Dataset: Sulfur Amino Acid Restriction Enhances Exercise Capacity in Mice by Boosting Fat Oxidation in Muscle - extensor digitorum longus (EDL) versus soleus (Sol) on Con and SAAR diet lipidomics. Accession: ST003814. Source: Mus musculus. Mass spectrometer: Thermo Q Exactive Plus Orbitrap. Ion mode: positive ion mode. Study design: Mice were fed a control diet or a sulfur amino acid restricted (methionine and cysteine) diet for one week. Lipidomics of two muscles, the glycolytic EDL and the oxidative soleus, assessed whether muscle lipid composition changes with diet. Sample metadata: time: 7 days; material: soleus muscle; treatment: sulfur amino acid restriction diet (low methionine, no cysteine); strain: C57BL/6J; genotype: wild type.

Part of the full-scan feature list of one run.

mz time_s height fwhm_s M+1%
679.634 586 3.5e5 13 58
327.229 587 2.1e6 19 19
251.046 587 9.4e5 14 -
282.279 589 3.0e6 10 18
466.329 589 1.5e6 10 22
451.414 589 9.6e5 15 33
468.440 589 9.3e5 29 28
304.260 589 5.9e5 10 -
656.530 589 5.7e5 11 -
391.203 589 5.2e5 11 -
571.429 589 5.0e5 8 65
433.403 589 3.5e5 17 -
455.334 589 3.2e5 10 -
699.603 590 2.1e6 13 49
291.195 590 1.5e6 10 18
295.299 590 8.9e5 14 20
555.242 590 7.6e5 10 34
450.378 590 3.7e5 8 -
482.420 591 8.4e5 14 32
721.584 591 8.3e5 10 50
339.289 591 4.7e5 19 -
379.281 591 3.6e5 14 -
577.224 591 3.6e5 7 -
368.424 593 1.4e6 11 24
466.410 593 6.0e5 10 -
520.420 594 4.8e5 14 -
473.396 594 3.9e5 15 -
413.304 594 3.2e5 32 -
325.271 596 9.2e5 8 16
303.289 596 6.5e5 8 -
251.236 596 6.2e5 12 -
612.504 596 5.7e5 10 34
359.294 596 5.4e5 127 30
489.391 596 4.4e5 13 -
549.415 596 4.4e5 10 66
480.440 596 4.3e5 15 -
291.229 596 4.0e5 8 -
381.372 597 2.4e6 11 31
257.226 597 1.9e6 18 20
484.435 597 1.5e6 14 30
